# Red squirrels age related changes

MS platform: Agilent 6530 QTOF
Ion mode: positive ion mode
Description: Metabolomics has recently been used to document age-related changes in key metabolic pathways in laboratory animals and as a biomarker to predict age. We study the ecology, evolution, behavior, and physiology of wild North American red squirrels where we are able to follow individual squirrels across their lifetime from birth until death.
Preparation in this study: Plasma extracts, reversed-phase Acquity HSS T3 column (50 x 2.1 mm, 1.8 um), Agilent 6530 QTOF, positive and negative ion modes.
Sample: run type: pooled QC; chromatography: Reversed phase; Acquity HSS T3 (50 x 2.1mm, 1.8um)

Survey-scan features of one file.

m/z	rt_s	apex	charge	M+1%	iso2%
398.105	1020	2.6e3	-	-	-
399.112	1020	2.5e3	-	-	-
169.159	1020	9.4e3	1	16	-
362.219	1020	8.5e3	1	27	-
192.074	1020	6.2e3	2	18	-
327.181	1020	5.2e3	1	24	-
353.226	1021	3.3e3	-	-	-
186.984	1021	2.9e3	-	-	-
455.227	1022	2.5e3	1	28	-
313.181	1022	3.0e3	1	28	-
479.265	1023	2.4e3	-	-	-
359.221	1024	2.6e3	-	-	-
324.242	1025	4.7e3	-	-	-
329.128	1026	9.6e3	1	21	-
162.578	1026	7.2e3	-	-	-
327.194	1026	3.2e3	1	26	-
309.204	1027	1.3e4	1	17	6
142.063	1027	5.6e3	-	-	-
235.134	1027	3.9e3	-	-	-
287.222	1027	7.4e3	1	24	-
289.143	1027	3.9e3	1	21	-
200.025	1029	2.9e3	-	-	-
233.152	1029	2.7e3	1	20	-
223.166	1030	4.0e3	-	-	-
274.275	1031	1.3e4	1	21	-
353.230	1032	4.5e3	1	24	-
259.096	1033	3.4e3	-	-	-
199.169	1033	2.6e3	-	-	-
285.207	1034	8.8e3	1	22	-
239.164	1034	3.9e3	-	-	-
267.195	1034	1.3e4	1	18	-
249.185	1034	9.9e3	1	18	-
303.218	1034	3.1e3	-	-	-
276.200	1035	1.4e4	1	24	-
309.171	1036	5.3e3	1	24	-
143.998	1036	3.1e3	-	-	-
207.135	1037	3.7e3	1	18	-
185.153	1037	3.2e3	-	-	-
272.259	1037	2.8e3	-	-	-
193.123	1039	3.1e3	-	-	-
318.300	1039	3.3e3	1	30	-
140.962	1043	2.3e3	-	-	-
140.994	1044	2.9e3	-	-	-
149.004	1046	2.8e3	-	-	-
123.004	1047	2.8e3	-	-	-
139.969	1047	2.4e3	-	-	-
283.175	1047	3.9e3	-	-	-
265.185	1047	2.9e3	1	27	-
129.981	1047	2.5e3	-	-	-
223.167	1048	6.0e3	-	-	-
129.985	1048	2.6e3	-	-	-
230.249	1049	8.8e3	1	16	-
273.102	1050	7.2e3	-	-	-
134.566	1050	4.8e3	-	-	-
155.078	1050	2.9e3	-	-	-
268.124	1050	2.4e3	-	-	-
315.119	1050	2.4e3	-	-	-
137.542	1051	3.0e3	-	-	-
149.060	1052	1.0e4	1	14	-
217.085	1052	4.2e3	1	16	-
234.590	1052	4.1e3	-	-	-
158.055	1052	1.2e4	2	19	-
143.961	1052	8.7e3	-	-	-
279.056	1052	5.2e3	1	24	-
234.588	1052	3.7e3	-	-	-
312.066	1052	2.9e3	-	-	-
326.046	1052	2.8e3	-	-	-
321.242	1053	4.5e3	1	23	-
303.232	1053	2.8e3	1	27	-
193.123	1053	2.7e3	-	-	-
277.180	1055	3.1e3	1	24	-
290.269	1056	9.6e3	1	20	-
405.227	1057	5.7e3	-	-	-
274.274	1057	4.1e3	1	27	-
253.217	1058	1.3e4	1	18	-
289.237	1058	4.6e3	-	-	-
327.187	1058	3.7e3	-	-	-
235.201	1058	3.3e3	-	-	-
139.967	1058	2.9e3	-	-	-
334.294	1060	2.8e3	-	-	-
409.165	1060	2.7e3	1	24	-
96.962	1061	4.7e3	-	-	-
110.009	1062	4.7e3	-	-	-
307.188	1063	6.8e3	1	20	-
172.170	1063	1.1e4	1	15	-
194.147	1063	3.0e3	-	-	-
606.385	1064	2.7e3	1	41	-
461.253	1065	3.9e3	1	30	-
249.183	1065	3.8e3	-	-	-
519.259	1065	2.6e3	1	36	-
167.013	1068	6.9e3	-	-	-
251.165	1068	3.2e3	1	22	-
140.994	1069	3.2e3	-	-	-
129.983	1070	2.6e3	-	-	-
295.191	1070	7.5e3	1	22	-
423.200	1070	7.2e3	1	20	-
279.101	1070	3.7e3	1	24	-
267.161	1070	3.0e3	-	-	-
351.252	1071	3.6e3	-	-	-
357.203	1072	3.2e3	-	-	-
421.274	1072	2.5e3	-	-	-
230.248	1073	7.7e3	1	18	-
223.132	1076	1.0e4	1	21	-
171.138	1076	2.4e3	-	-	-
140.987	1077	3.0e3	-	-	-
344.227	1078	5.8e3	1	27	-
269.176	1078	7.5e3	-	-	-
251.165	1078	6.1e3	-	-	-
405.257	1078	2.7e3	-	-	-
221.152	1080	3.4e3	-	-	-
810.833	1080	3.5e3	-	-	-
659.859	1081	1.0e4	1	21	-
663.053	1081	4.6e3	1	38	-
830.316	1081	4.4e3	2	72	-
663.452	1081	3.9e3	1	26	-
663.654	1081	2.9e3	-	-	-
453.301	1081	2.8e3	-	-	-
811.075	1081	2.6e3	-	-	-
529.314	1081	1.4e4	1	36	9
660.057	1081	9.9e3	-	-	-
828.064	1081	9.2e3	-	-	-
660.258	1081	8.2e3	-	-	-
659.657	1081	6.2e3	1	47	-
834.060	1081	5.4e3	2	81	-
660.457	1081	5.0e3	-	-	-
435.290	1081	4.5e3	1	40	-
662.852	1081	4.0e3	1	62	-
810.583	1081	3.3e3	2	79	-
827.062	1081	3.0e3	2	84	-
782.831	1081	2.5e3	2	70	-
659.661	1082	6.3e3	1	45	-
782.821	1082	2.7e3	2	66	-
837.803	1082	2.6e3	2	113	-
783.072	1082	2.3e3	-	-	-
663.251	1082	4.8e3	1	30	-
817.794	1082	4.1e3	-	-	-
833.811	1082	4.0e3	2	130	-
838.051	1082	3.2e3	2	76	-
519.330	1083	3.7e3	1	40	-
356.280	1083	1.1e4	1	26	-
761.066	1085	4.7e3	2	77	-
760.817	1085	3.0e3	2	127	-
351.215	1087	3.3e3	-	-	-
140.993	1087	3.3e3	-	-	-
344.280	1087	2.4e3	-	-	-
261.184	1088	2.5e3	-	-	-
566.355	1088	5.7e3	1	39	-
267.158	1088	5.0e3	1	23	-
241.180	1089	2.5e3	-	-	-
281.175	1089	4.1e3	-	-	-
269.212	1090	4.9e3	1	19	-
251.163	1092	2.5e3	-	-	-
251.167	1093	2.3e3	-	-	-
747.061	1095	4.6e3	2	45	-
955.125	1095	4.2e3	-	-	-
143.032	1095	2.8e3	-	-	-
954.725	1096	5.4e3	1	26	-
954.925	1096	5.4e3	-	-	-
995.080	1096	4.2e3	3	140	-
746.810	1096	4.2e3	2	88	-
297.187	1096	3.7e3	-	-	-
955.325	1096	3.2e3	-	-	-
746.561	1096	2.6e3	-	-	-
355.191	1096	2.5e3	-	-	-
954.525	1096	4.0e3	1	50	-
140.988	1096	3.0e3	-	-	-
410.291	1097	2.8e3	-	-	-
335.218	1098	2.5e3	-	-	-
357.205	1098	4.5e3	1	26	-
235.135	1099	7.3e3	1	18	-
795.770	1099	2.6e3	-	-	-
149.060	1099	4.5e3	-	-	-
315.125	1099	2.4e3	-	-	-
289.142	1100	1.0e4	-	-	-
239.163	1100	8.2e3	1	19	-
128.988	1101	8.1e3	-	-	-
129.982	1101	3.1e3	-	-	-
207.137	1101	3.3e3	-	-	-
200.025	1102	2.6e3	-	-	-
614.181	1103	1.1e4	1	39	-
684.165	1103	1.0e4	1	47	14
674.136	1103	5.4e3	1	46	44
651.147	1103	5.2e3	1	49	44
371.224	1103	2.9e3	-	-	-
382.297	1103	2.7e3	-	-	-
140.994	1104	3.6e3	-	-	-
382.293	1105	3.1e3	-	-	-
815.087	1105	3.7e3	-	-	-
314.215	1105	3.0e3	1	33	-
183.138	1106	6.3e3	1	15	-
309.205	1107	5.2e3	1	21	-
263.162	1109	2.6e3	-	-	-
461.253	1110	3.5e3	-	-	-
273.113	1110	3.3e3	-	-	-
501.263	1111	2.3e3	-	-	-
237.151	1111	6.4e3	-	-	-
351.216	1111	3.1e3	-	-	-
539.283	1112	1.0e4	1	38	11
277.145	1112	7.4e3	-	-	-
571.219	1112	2.6e3	-	-	-
